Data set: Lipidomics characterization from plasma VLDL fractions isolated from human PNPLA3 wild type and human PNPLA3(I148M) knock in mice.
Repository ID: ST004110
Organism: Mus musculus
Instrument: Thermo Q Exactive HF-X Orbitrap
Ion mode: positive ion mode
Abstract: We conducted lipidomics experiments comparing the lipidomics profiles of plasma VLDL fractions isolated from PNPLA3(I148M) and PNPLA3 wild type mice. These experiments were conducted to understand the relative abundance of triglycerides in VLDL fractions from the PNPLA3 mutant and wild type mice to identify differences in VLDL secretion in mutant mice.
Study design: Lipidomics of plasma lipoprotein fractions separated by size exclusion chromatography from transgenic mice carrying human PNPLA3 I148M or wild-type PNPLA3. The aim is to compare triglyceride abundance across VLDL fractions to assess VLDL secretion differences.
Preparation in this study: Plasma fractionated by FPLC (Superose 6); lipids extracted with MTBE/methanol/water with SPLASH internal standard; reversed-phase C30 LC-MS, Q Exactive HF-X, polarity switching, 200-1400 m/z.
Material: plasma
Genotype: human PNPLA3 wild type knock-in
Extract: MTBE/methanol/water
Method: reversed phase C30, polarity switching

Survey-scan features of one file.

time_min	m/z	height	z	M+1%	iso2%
12.31	792.5534	6.2e5	-	-	-
12.31	350.3264	6.1e5	-	-	-
12.31	339.1388	6.0e5	-	-	-
12.31	778.5757	5.1e5	-	-	-
12.31	736.6363	5.1e5	-	-	-
12.31	227.1502	4.5e5	-	-	-
12.31	268.1023	3.9e5	-	-	-
12.31	689.6437	3.4e5	-	-	-
12.31	310.2350	3.2e5	-	-	-
12.31	223.1171	3.1e5	-	-	-
12.31	325.1609	3.0e5	-	-	-
12.31	251.1499	2.8e5	-	-	-
12.31	363.3103	2.6e5	-	-	-
12.31	277.1279	2.4e5	-	-	-
12.31	214.1299	2.3e5	-	-	-
12.31	293.2332	2.3e5	-	-	-
12.31	204.1173	2.2e5	-	-	-
12.32	204.0979	7.1e5	-	-	-
12.32	223.0699	6.4e5	-	-	-
12.32	770.6914	6.3e5	-	-	-
12.32	237.0959	5.6e5	-	-	-
12.32	273.1669	5.5e5	-	-	-
12.32	769.6933	5.3e5	-	-	-
12.32	290.2687	5.3e5	-	-	-
12.32	269.0645	5.2e5	-	-	-
12.32	215.1254	5.1e5	-	-	-
12.32	436.3578	4.9e5	-	-	-
12.32	237.1709	4.6e5	-	-	-
12.32	281.1219	4.2e5	-	-	-
12.32	360.3236	4.0e5	-	-	-
12.32	215.1502	3.8e5	-	-	-
12.32	276.1066	3.6e5	-	-	-
12.32	423.3448	3.5e5	-	-	-
12.32	360.1801	3.2e5	-	-	-
12.32	665.6024	3.1e5	-	-	-
12.32	275.1233	2.5e5	-	-	-
12.34	408.3084	9.3e5	-	-	-
12.34	429.3728	8.8e5	-	-	-
12.34	217.1046	7.0e5	-	-	-
12.34	303.1175	6.8e5	-	-	-
12.34	741.5557	5.6e5	-	-	-
12.34	391.2841	5.6e5	-	-	-
12.34	658.5968	4.9e5	-	-	-
12.34	522.5079	4.8e5	-	-	-
12.34	527.4351	4.3e5	-	-	-
12.34	744.6735	4.2e5	-	-	-
12.34	211.1916	4.2e5	-	-	-
12.34	255.1564	4.0e5	-	-	-
12.34	725.6879	3.8e5	-	-	-
12.34	282.1172	3.4e5	-	-	-
12.34	279.2178	3.4e5	-	-	-
12.34	311.1438	3.3e5	-	-	-
12.34	276.1189	3.2e5	-	-	-
12.34	785.6869	3.2e5	-	-	-
12.34	367.1705	3.1e5	-	-	-
12.34	374.3032	2.9e5	-	-	-
12.34	299.1098	2.8e5	-	-	-
12.34	661.5285	2.7e5	-	-	-
12.34	344.1762	2.5e5	-	-	-
12.34	267.2181	2.0e5	-	-	-
12.34	261.1315	1.7e5	-	-	-
12.35	337.1045	6.9e5	-	-	-
12.35	468.3897	5.8e5	-	-	-
12.35	346.3332	5.4e5	-	-	-
12.35	386.3780	5.4e5	-	-	-
12.35	395.3508	5.2e5	-	-	-
12.35	299.1825	4.8e5	-	-	-
12.35	679.5759	4.7e5	1	46	87
12.35	288.2530	3.8e5	-	-	-
12.35	556.5303	3.8e5	-	-	-
12.35	814.7151	3.5e5	-	-	-
12.35	336.3106	3.0e5	-	-	-
12.35	230.2480	2.7e5	-	-	-
12.35	354.3361	2.6e5	-	-	-
12.35	355.2818	2.6e5	-	-	-
12.35	212.1492	2.4e5	-	-	-
12.35	257.1606	1.7e5	-	-	-
12.35	221.1758	1.7e5	-	-	-
12.37	734.5137	7.3e5	1	45	-
12.37	223.1552	4.9e5	-	-	-
12.37	255.0852	4.7e5	-	-	-
12.37	376.3188	4.1e5	-	-	-
12.37	209.1395	4.0e5	-	-	-
12.37	761.6889	4.0e5	-	-	-
12.37	721.5868	3.8e5	-	-	-
12.37	875.7566	2.8e5	-	-	-
12.37	243.1451	2.1e5	-	-	-
12.37	270.2426	1.9e5	-	-	-
12.38	754.5370	8.7e5	-	-	-
12.38	753.7206	5.1e5	-	-	-
12.38	365.1358	4.8e5	-	-	-
12.38	517.2562	4.1e5	-	-	-
12.38	206.1033	3.7e5	-	-	-
12.38	916.5917	3.4e5	-	-	-
12.38	285.1307	2.9e5	-	-	-
12.38	241.2023	2.2e5	-	-	-
12.38	229.1993	2.1e5	-	-	-
12.38	336.3260	1.7e5	-	-	-
12.40	205.1295	3.7e5	-	-	-
12.40	623.5035	3.3e5	-	-	-
12.40	205.1448	2.8e5	-	-	-
12.40	577.5674	2.7e5	-	-	-
12.40	233.0786	2.5e5	-	-	-
12.40	213.1961	2.5e5	-	-	-
12.40	257.1242	2.5e5	-	-	-
12.40	221.1395	2.4e5	-	-	-
12.41	277.1405	2.5e5	-	-	-
12.43	786.5053	1.1e6	1	43	-
12.43	796.5834	4.4e5	-	-	-
12.43	498.4004	2.7e5	-	-	-
12.44	628.4991	3.2e5	-	-	-
12.45	224.9463	7.0e5	-	-	-
12.47	782.1852	6.2e5	-	-	-
12.47	821.5292	6.2e5	-	-	-
12.48	1184.3422	1.1e6	2	164	-
12.48	826.6068	1.0e6	1	53	-
12.48	866.5221	5.5e5	-	-	-
12.50	783.4640	1.0e6	-	-	-
12.50	783.6816	8.7e5	-	-	-
12.51	430.3798	5.3e5	-	-	-
12.51	1196.8385	4.8e5	-	-	-
12.53	872.5393	6.9e5	-	-	-
12.53	1192.8268	6.6e5	-	-	-
12.53	783.7534	4.8e5	-	-	-
12.54	1195.3308	6.5e5	2	185	-
12.56	700.5725	1.0e6	-	-	-
12.56	782.4128	8.4e5	3	132	-
12.56	224.9494	7.8e5	-	-	-
12.56	782.9888	7.1e5	-	-	-
12.56	1196.3380	6.1e5	1	84	-
12.56	766.5736	4.1e5	-	-	-
12.57	807.0695	1.0e6	-	-	-
12.57	702.5373	4.0e5	-	-	-
12.58	1197.8509	5.6e5	-	-	-
12.58	814.5496	4.9e5	-	-	-
12.58	818.0597	4.7e5	-	-	-
12.58	454.3741	4.1e5	-	-	-
12.58	703.6578	3.6e5	-	-	-
12.58	225.1346	2.5e5	-	-	-
12.60	424.3632	4.5e5	-	-	-
12.60	644.4959	2.4e5	-	-	-
12.62	253.0907	1.0e6	-	-	-
12.62	202.3928	8.8e5	-	-	-
12.62	202.3983	5.8e5	-	-	-
12.62	422.3419	5.5e5	-	-	-
12.62	745.6571	4.1e5	-	-	-
12.62	521.5049	4.0e5	-	-	-
12.62	211.1918	2.4e5	-	-	-
12.63	239.1114	1.1e6	-	-	-
12.63	789.6835	9.4e5	1	52	-
12.63	239.1497	5.2e5	-	-	-
12.63	350.3263	5.2e5	-	-	-
12.63	452.3950	3.7e5	-	-	-
12.63	284.2947	3.6e5	-	-	-
12.63	271.1517	3.5e5	-	-	-
12.63	230.1240	2.7e5	-	-	-
12.63	808.1675	2.5e5	-	-	-
12.65	229.1296	5.3e5	-	-	-
12.65	615.4876	4.0e5	-	-	-
12.71	778.5444	7.5e5	-	-	-
12.71	758.9323	6.9e5	-	-	-
12.71	805.6223	6.1e5	-	-	-
12.71	651.5665	4.3e5	-	-	-
12.72	224.9494	1.0e6	-	-	-
12.72	764.8848	7.3e5	-	-	-
12.72	752.3301	6.9e5	-	-	-
12.72	759.9717	5.9e5	-	-	-
12.72	759.4213	5.7e5	-	-	-
12.75	224.9457	1.1e6	-	-	-
12.75	757.8044	6.8e5	-	-	-
12.75	1156.3221	6.0e5	2	138	-
12.75	301.4891	5.7e5	-	-	-
12.76	763.5825	7.3e5	-	-	-
12.76	759.3335	6.1e5	-	-	-
12.78	928.5904	9.6e5	1	60	-
12.78	797.5283	6.6e5	-	-	-
12.79	614.4844	7.7e5	-	-	-
12.81	1161.3476	8.6e5	2	79	-
12.81	842.5232	6.0e5	-	-	-
12.82	781.0538	1.0e6	-	-	-
12.82	802.6057	7.3e5	1	45	-
12.82	791.0517	4.9e5	-	-	-
12.84	703.5752	3.8e5	-	-	-
12.84	466.4046	3.2e5	-	-	-
12.85	783.0694	9.8e5	-	-	-
12.85	848.5398	6.1e5	-	-	-
12.85	793.5594	5.4e5	2	131	-
12.85	854.5752	4.0e5	-	-	-
12.85	795.5714	3.4e5	-	-	-
12.85	411.7695	2.3e5	-	-	-
12.87	213.0981	2.4e5	-	-	-
12.88	227.1502	3.3e5	-	-	-
12.88	822.5413	3.2e5	-	-	-
12.88	916.5298	3.1e5	-	-	-
12.88	831.5710	2.9e5	-	-	-
12.90	703.5403	2.7e5	-	-	-
12.90	203.1389	2.3e5	-	-	-
12.91	784.6518	8.6e5	-	-	-
12.91	269.0645	3.0e5	-	-	-
12.91	213.1596	2.7e5	-	-	-
